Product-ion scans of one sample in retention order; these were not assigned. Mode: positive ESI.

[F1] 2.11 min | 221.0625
79.037 18
84.967 76
94.005 8
102.975 25
103.998 8
107.066 35
108.073 100
127.028 8
142.988 9
149.015 10
152.936 11
159.091 8
170.969 17
178.951 8
185.085 59
186.096 83
188.978 17
221.066 35

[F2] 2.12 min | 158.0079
79.006 10
90.958 4
94.997 6
97.014 18
104.001 14
106.969 5
106.999 5
115.974 5
124.980 15
125.005 6
133.985 75
134.947 5
134.986 6
135.985 5
142.990 100
143.988 7
151.995 5
152.959 6

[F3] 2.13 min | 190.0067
74.961 13
81.069 9
84.968 100
88.960 9
97.011 9
102.975 15
105.055 8
107.958 8
109.075 7
119.973 6
120.974 8
121.972 7
134.949 10
136.958 9
138.997 8
142.986 8
161.009 7
170.969 10

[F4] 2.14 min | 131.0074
84.968 100
85.038 5
86.102 25
87.002 8
88.958 5
92.961 8
97.967 6
99.982 7
102.977 13
104.002 27
106.006 10
114.004 7
120.984 6
131.008 8

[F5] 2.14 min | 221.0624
74.985 9
81.066 7
84.966 46
90.986 8
91.061 7
102.975 11
107.069 29
108.073 100
134.949 7
140.981 10
152.933 7
152.955 20
172.971 8
185.085 52
186.095 42
187.099 7
188.984 8
221.062 47

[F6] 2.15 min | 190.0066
84.965 100
92.960 14
102.977 15
105.010 6
107.007 6
120.971 6
121.968 9
128.024 7
128.989 8
132.918 9
144.059 9
144.995 10
149.017 7
154.956 7
170.969 6
171.994 7
186.947 6

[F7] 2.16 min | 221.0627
81.066 8
84.967 55
92.058 9
97.978 9
102.979 9
107.069 40
108.074 100
109.078 15
119.008 11
134.084 9
134.952 10
152.957 19
159.083 11
170.966 9
185.087 28
186.094 58
188.977 12
204.947 13

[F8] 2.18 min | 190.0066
74.986 10
84.967 100
85.970 15
93.047 11
102.975 46
108.966 9
116.024 10
117.937 10
120.087 12
123.967 11
134.947 10
134.976 12
137.967 9
144.968 10
157.011 10
160.990 10
166.988 11
170.974 9

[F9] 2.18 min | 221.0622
81.065 13
84.966 41
97.009 7
107.066 31
108.074 100
118.056 7
134.947 9
150.979 7
152.958 17
170.971 9
184.071 7
184.794 8
185.086 45
186.094 58
188.979 22
193.018 7
194.009 8
221.063 60

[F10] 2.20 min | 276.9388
84.968 26
170.969 6
180.938 6
195.903 7
198.938 12
203.945 8
204.949 6
212.919 8
216.941 9
230.932 8
234.955 100
235.954 13
236.956 6
248.950 5
252.964 42
253.962 6
257.966 8
266.956 13

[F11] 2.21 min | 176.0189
79.003 19
84.967 100
90.952 8
95.016 8
97.013 28
108.003 9
117.016 10
122.980 8
125.977 9
128.991 8
131.009 11
134.952 10
138.968 21
149.018 13
156.970 38
158.972 22
159.948 11
172.996 9

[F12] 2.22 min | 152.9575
76.043 12
79.007 21
84.017 12
86.011 12
95.015 11
96.019 16
97.015 19
104.002 19
104.998 11
106.008 13
107.004 12
116.933 26
117.971 11
125.015 11
127.015 11
134.948 100
143.973 10
152.958 22

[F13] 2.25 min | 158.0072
79.004 26
90.955 5
97.014 51
100.954 4
101.026 4
103.013 5
104.001 9
106.969 4
106.999 16
115.977 8
117.974 4
124.979 12
125.009 20
133.985 32
142.990 100
148.054 4
152.955 7
154.999 5

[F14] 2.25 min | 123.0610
78.042 13
79.006 6
80.057 100
84.965 5
93.016 3
96.053 23
97.016 4
97.036 15
104.006 14
106.035 13
123.061 70

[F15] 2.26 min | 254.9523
83.094 12
169.947 11
174.989 38
183.911 15
188.951 12
198.933 14
203.941 29
212.966 12
216.938 15
217.931 14
230.934 17
232.948 11
234.955 100
235.955 24
236.950 22
237.947 11
252.954 34
254.954 19

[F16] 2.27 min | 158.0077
78.886 7
78.991 9
79.005 46
89.945 6
97.010 17
106.997 21
115.017 5
116.982 14
124.973 7
125.006 37
125.969 9
131.976 7
133.988 55
134.981 7
140.110 7
142.989 100
143.988 20
152.957 16

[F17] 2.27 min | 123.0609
78.989 6
79.052 7
80.057 100
85.993 7
93.077 6
94.999 6
97.001 6
97.034 9
99.010 6
103.998 10
107.079 4
117.009 7
123.061 94

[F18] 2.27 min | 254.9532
84.968 19
97.996 11
174.985 14
178.961 11
183.916 27
185.925 16
198.937 12
201.928 21
203.941 58
204.950 18
213.926 34
216.946 34
219.952 12
234.922 22
234.956 100
235.949 36
236.955 30
252.954 43

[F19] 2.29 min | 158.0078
74.942 8
79.005 39
88.961 9
90.954 11
94.998 8
97.014 100
97.096 8
99.016 9
99.027 8
104.005 11
106.999 22
125.007 31
127.064 8
133.958 9
133.985 61
135.975 9
142.989 91
158.010 8

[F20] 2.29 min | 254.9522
84.084 16
84.965 19
158.931 30
169.937 41
179.984 16
186.937 35
191.036 16
200.926 16
201.929 29
203.944 29
204.956 36
213.930 46
216.940 31
230.931 17
234.953 100
235.957 31
236.952 64
252.952 48

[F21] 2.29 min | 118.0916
75.941 18
78.992 10
91.058 11
92.054 10
94.999 11
96.992 11
104.002 26
118.093 100

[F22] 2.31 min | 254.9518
85.972 16
165.906 24
170.042 17
170.968 21
183.911 23
194.952 34
201.922 23
203.940 54
204.954 33
213.931 29
216.946 33
231.924 24
234.956 100
235.951 35
236.950 35
248.944 25
250.940 18
252.963 49

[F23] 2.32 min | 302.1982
79.059 9
81.077 26
84.088 58
95.091 17
101.029 10
102.097 100
108.074 14
123.123 36
185.085 14
186.095 28
219.042 7
221.061 34
223.060 10
245.888 7
263.908 36
276.935 8
281.916 8
302.196 45

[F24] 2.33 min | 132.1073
74.945 7
79.007 10
84.967 55
86.103 100
90.952 4
97.015 10
99.028 13
100.024 13
102.978 10
103.012 7
104.001 11
108.962 6
115.975 10
124.976 11

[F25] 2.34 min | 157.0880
76.935 8
76.989 7
79.004 40
90.956 23
97.014 100
103.017 10
107.001 21
107.954 8
115.974 10
116.038 8
124.978 12
125.009 43
133.985 17
134.140 8
134.995 9
136.141 8
142.991 63
143.988 16

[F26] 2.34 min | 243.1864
77.046 7
79.062 20
81.077 37
84.089 44
84.967 17
85.075 8
102.098 100
124.994 9
128.113 10
137.031 9
157.024 17
172.957 8
174.003 8
185.044 9
186.997 8
193.957 8
230.936 8
243.188 14

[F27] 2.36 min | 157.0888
78.991 19
79.005 61
88.987 8
97.015 94
104.005 7
106.999 29
115.971 8
116.935 7
116.980 14
123.972 8
124.977 11
125.008 36
133.989 30
134.015 11
134.994 7
142.992 100
149.006 8
157.088 9

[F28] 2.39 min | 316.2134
79.061 8
81.078 45
82.079 5
84.088 47
87.052 17
95.091 7
102.098 100
103.100 13
108.100 5
123.123 21
128.113 9
162.964 3
174.969 3
175.966 3
263.907 5
272.931 3
275.885 3
316.211 10

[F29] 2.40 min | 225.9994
84.967 12
90.962 9
105.055 11
107.952 10
116.977 15
116.995 23
118.949 8
126.976 10
131.034 8
156.978 9
159.001 31
166.966 14
174.990 100
178.993 13
184.974 67
185.973 10
195.066 9
203.947 10

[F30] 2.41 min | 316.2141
79.064 8
81.077 39
82.083 3
84.088 35
85.091 3
87.050 6
94.081 3
95.093 7
102.098 100
103.104 5
115.044 9
123.123 11
124.125 4
128.115 5
184.172 3
204.955 5
248.928 3
316.214 17

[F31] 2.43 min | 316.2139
81.079 48
84.086 33
85.097 16
95.088 11
100.081 24
102.097 100
148.941 16
158.934 14
161.022 15
180.949 16
184.182 13
200.951 13
252.932 10
258.939 13
268.917 11
291.899 12
296.865 10
316.211 17

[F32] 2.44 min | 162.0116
77.011 12
80.950 9
95.993 12
98.995 9
100.994 6
116.003 11
117.983 8
124.978 10
130.948 6
133.986 42
134.942 7
139.017 7
142.991 100
143.115 4
147.008 8
149.061 11
152.952 9

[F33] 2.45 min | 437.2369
99.058 4
195.886 5
200.040 5
276.969 6
292.864 5
305.867 8
323.872 8
325.880 9
330.075 7
331.943 6
334.189 7
360.377 5
368.888 26
378.874 9
391.871 4
396.883 5
435.241 5
437.237 100

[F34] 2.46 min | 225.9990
91.962 11
108.964 23
115.990 15
118.981 12
131.980 12
138.969 19
140.982 19
142.080 12
156.976 43
158.998 17
163.025 14
174.988 100
179.960 12
179.975 14
184.974 45
185.975 19
186.967 21
210.923 13

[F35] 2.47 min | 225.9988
84.956 12
84.968 13
112.960 9
113.975 10
116.999 9
118.945 8
118.973 10
120.982 9
126.976 9
138.964 15
156.978 25
160.980 13
174.989 100
175.940 10
181.956 13
184.975 33
193.007 9
200.952 10

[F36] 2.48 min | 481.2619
86.106 17
120.983 15
123.121 14
129.115 12
194.033 11
254.062 10
255.006 11
297.130 20
309.077 11
325.266 13
334.371 10
367.170 13
370.860 10
377.885 14
392.856 17
413.147 10
422.499 15
481.260 100

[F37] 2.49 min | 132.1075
82.070 11
84.966 25
86.104 100
86.952 12
90.955 52
97.034 16
99.012 11
104.001 13
108.969 18
111.061 15
118.993 17
130.031 11

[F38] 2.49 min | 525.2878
84.088 16
112.054 19
185.950 11
238.144 12
241.007 11
247.935 36
252.853 13
265.257 11
266.854 11
319.939 13
339.351 13
339.935 11
352.932 20
353.666 11
362.907 14
411.999 12
449.835 11
525.288 100

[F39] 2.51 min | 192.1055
74.942 4
92.046 5
98.991 5
100.960 5
106.070 5
107.084 8
108.087 27
110.010 6
133.069 5
134.064 9
135.050 10
149.084 5
150.098 10
152.967 16
176.947 7
185.943 6
186.997 5
192.106 100

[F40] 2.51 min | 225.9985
90.956 13
105.964 12
117.989 13
125.073 21
131.981 13
138.967 32
158.991 17
159.004 20
163.002 16
163.945 21
172.123 17
174.990 100
176.000 15
181.954 16
184.944 16
184.977 95
186.953 14
188.987 17

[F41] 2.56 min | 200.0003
90.957 35
97.015 59
106.997 23
108.042 14
132.966 16
140.958 12
142.085 12
152.958 37
156.014 23
157.984 14
158.955 13
168.989 12
174.994 32
176.982 100
183.019 12
194.996 49
195.042 19
199.999 33

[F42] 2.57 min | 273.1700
84.968 14
101.000 10
108.050 9
134.977 11
142.994 10
145.021 9
156.014 11
186.010 10
186.946 10
199.934 8
199.966 9
233.905 11
234.955 100
238.931 13
246.919 12
252.963 78
255.813 9
273.168 58

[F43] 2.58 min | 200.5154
74.940 18
76.935 13
84.967 27
90.954 23
92.054 17
97.014 21
108.050 25
125.965 20
140.965 29
158.937 13
158.983 20
160.977 13
166.064 13
174.991 27
176.986 100
186.018 19
194.968 19
194.995 50

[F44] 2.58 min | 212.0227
74.938 31
84.967 100
92.057 41
93.065 16
102.974 20
116.984 11
125.002 13
133.969 13
135.981 12
142.990 48
148.957 10
167.038 10
169.005 11
172.970 16
183.920 16
184.969 18
185.976 13
201.931 12

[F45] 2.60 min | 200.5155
74.941 20
77.011 13
90.954 47
92.055 22
104.005 13
106.999 35
113.969 15
121.080 13
125.006 14
138.971 13
158.972 17
160.977 14
169.077 16
174.990 17
176.984 100
177.981 13
185.975 37
194.993 58

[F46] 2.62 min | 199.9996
79.004 12
81.041 11
83.060 12
83.987 11
106.997 24
114.978 34
116.900 11
122.956 15
125.011 10
128.956 22
130.934 16
132.973 12
158.974 13
170.962 11
173.042 12
175.984 24
176.985 100
194.996 46

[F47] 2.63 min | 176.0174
86.010 19
94.007 14
95.015 100
99.991 16
100.860 15
105.069 15
106.996 13
115.018 12
123.095 11
125.960 20
128.992 12
131.995 16
133.059 14
134.949 13
135.007 12
141.040 14
151.077 30
170.969 15

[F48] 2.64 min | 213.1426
77.017 12
79.029 8
84.967 100
102.977 21
104.004 8
111.048 13
115.022 13
116.973 9
129.051 9
130.939 8
134.090 10
142.988 35
145.050 20
161.965 8
170.966 23
171.965 9
172.971 8
195.915 8

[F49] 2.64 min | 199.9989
84.968 10
97.013 13
106.003 10
107.955 9
110.967 10
125.011 8
125.077 10
128.956 15
140.962 9
143.017 9
151.116 10
158.044 8
158.979 11
168.969 11
175.988 16
176.984 100
177.982 14
179.964 9

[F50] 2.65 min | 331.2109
156.982 15
166.918 13
166.951 23
167.066 11
189.044 11
190.965 15
192.950 14
202.015 10
239.940 11
240.940 17
260.921 17
261.919 15
268.910 12
269.917 19
288.899 12
317.905 14
329.191 40
331.210 100

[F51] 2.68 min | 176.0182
86.012 58
95.016 100
97.977 12
98.985 15
100.982 17
102.026 17
104.024 14
107.024 16
107.060 13
114.032 12
118.982 17
125.968 14
133.067 15
134.945 16
147.001 12
154.965 14
155.014 12
156.976 15

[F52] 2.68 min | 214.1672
79.029 31
81.026 6
84.966 100
93.047 7
95.023 7
100.082 6
100.999 6
120.994 6
125.993 16
129.052 22
133.992 8
134.949 7
143.990 15
144.980 7
155.080 6
160.995 6
168.928 7
174.973 6

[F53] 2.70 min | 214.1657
77.011 14
79.027 21
83.059 11
84.968 100
85.971 8
92.057 25
95.026 12
99.875 14
102.975 36
107.987 8
120.972 11
132.070 9
132.969 10
134.951 9
170.058 11
186.932 14
189.032 10
205.002 9

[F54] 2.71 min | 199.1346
79.004 28
84.967 11
89.075 10
101.040 10
124.060 9
126.967 10
127.013 14
133.997 9
135.951 9
156.979 16
158.976 21
168.972 9
174.987 100
176.986 30
192.987 31
193.994 9
194.999 37
199.135 13

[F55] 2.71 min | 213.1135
79.030 10
84.967 100
92.057 10
96.998 8
99.075 7
108.050 12
120.964 7
120.987 17
133.985 21
138.997 9
142.989 17
150.984 8
158.930 8
170.056 12
172.976 12
180.018 7
203.980 8
213.116 16

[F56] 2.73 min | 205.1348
84.967 33
92.055 11
102.980 12
108.049 24
118.048 15
125.001 14
132.072 12
134.006 14
138.971 11
139.944 11
161.071 12
171.986 21
173.099 11
173.937 12
174.988 18
181.010 12
188.976 17
205.136 100

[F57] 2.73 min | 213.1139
79.027 9
84.028 12
84.966 100
92.053 7
95.023 12
102.978 12
110.071 10
110.107 7
120.988 7
133.982 18
142.991 24
145.039 8
150.980 12
156.867 7
170.968 12
172.968 7
173.066 7
195.140 7

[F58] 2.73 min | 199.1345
79.004 17
84.088 15
90.953 29
97.014 29
106.997 16
116.986 19
131.978 16
156.955 18
157.964 11
162.012 13
174.986 74
176.985 100
183.160 11
186.998 12
187.120 11
189.037 11
192.986 32
194.995 36

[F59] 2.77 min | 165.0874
84.968 100
86.009 12
95.016 10
97.003 10
102.979 25
103.009 10
104.001 9
105.074 10
115.975 12
117.080 8
120.988 14
125.834 13
134.945 9
134.990 17
142.991 19
144.001 17
152.997 9
159.020 9

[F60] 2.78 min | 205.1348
84.968 55
116.985 6
118.950 9
131.979 8
132.054 8
156.982 6
158.816 9
161.058 9
164.985 8
170.053 7
174.988 17
178.125 30
181.023 7
182.988 6
184.975 13
188.008 7
200.948 6
205.135 100

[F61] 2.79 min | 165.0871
84.967 100
86.012 16
91.033 9
95.016 9
97.061 10
102.976 42
105.015 7
105.053 7
107.064 7
120.090 11
121.981 6
125.994 7
132.964 7
133.002 6
142.989 14
143.997 8
148.056 8
150.978 6

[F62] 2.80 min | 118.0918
78.991 10
84.087 7
91.062 10
94.951 9
95.030 13
95.960 14
96.997 11
104.004 11
104.944 10
115.010 22
118.090 100

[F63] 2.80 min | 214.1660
77.013 19
77.049 9
79.029 20
81.008 10
81.028 13
84.966 100
93.044 25
95.022 19
100.997 11
102.984 13
120.986 14
143.997 12
144.982 11
145.056 11
165.011 9
191.978 12
193.044 9
200.948 10

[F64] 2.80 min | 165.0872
84.967 100
86.010 7
95.014 30
98.997 9
103.066 6
107.095 8
108.070 7
116.037 12
121.090 7
124.975 7
141.026 6
142.065 9
142.992 11
144.991 13
151.081 12
151.980 8
153.005 9
159.021 6

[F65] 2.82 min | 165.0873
84.967 100
95.015 29
100.901 7
102.976 35
103.010 18
104.970 10
115.010 6
119.005 9
122.104 5
124.093 8
125.979 11
129.078 6
131.091 7
133.980 7
134.970 5
142.990 19
143.993 5
151.081 8

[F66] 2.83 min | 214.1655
75.035 18
77.013 15
79.029 76
81.029 14
84.966 100
87.068 10
98.981 10
102.979 15
117.080 13
127.098 12
135.020 12
135.093 15
165.014 13
171.983 13
173.972 11
176.947 15
177.957 13
194.950 13

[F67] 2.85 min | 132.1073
86.103 100
87.108 9
90.952 10
92.955 7
97.014 13
99.009 11
104.020 13
115.969 10
116.974 6
120.051 12
128.933 7

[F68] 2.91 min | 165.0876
75.034 4
84.967 100
86.012 15
95.016 29
102.023 7
102.976 13
104.029 5
111.049 4
124.115 4
129.048 5
132.963 5
133.983 4
139.006 4
141.012 6
142.073 10
150.980 4
152.993 5
163.018 4

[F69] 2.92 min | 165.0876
77.007 8
77.050 5
84.967 100
86.004 7
86.082 4
95.017 45
98.021 4
102.976 16
103.057 5
116.971 7
120.087 6
120.989 6
125.993 7
132.971 9
134.980 5
142.983 7
144.002 4
159.023 8

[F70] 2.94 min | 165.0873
74.983 6
77.002 7
84.967 100
85.918 6
86.012 15
95.015 50
96.034 7
102.974 12
104.024 13
104.976 7
120.086 10
120.986 20
122.067 5
124.084 5
133.023 5
138.996 5
142.974 5
148.996 7

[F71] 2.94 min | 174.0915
77.006 62
86.010 36
88.943 13
90.913 14
95.016 100
99.010 22
106.030 14
116.974 19
120.026 25
122.011 21
122.021 22
124.057 13
127.003 18
134.981 15
143.083 18
150.020 19
151.075 38
152.962 14

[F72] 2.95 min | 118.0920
78.995 9
86.026 10
94.013 13
94.948 10
104.944 4
115.972 13
118.092 100

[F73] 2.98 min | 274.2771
88.082 29
106.093 11
120.993 5
136.994 6
144.999 4
157.023 4
168.987 7
183.926 4
186.951 5
200.946 5
210.218 4
210.979 4
234.953 14
235.954 4
252.967 14
256.267 11
257.273 4
274.276 100

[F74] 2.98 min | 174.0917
77.008 15
77.990 7
79.030 12
86.009 27
95.016 100
97.012 11
99.009 10
104.014 12
108.997 7
122.026 14
125.008 7
132.967 8
148.999 12
150.016 12
151.077 11
152.992 7
168.994 8
171.006 7

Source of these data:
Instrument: impact
Method: LC-MS C18 positive ESI, maXis Impact
Run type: blank
Repository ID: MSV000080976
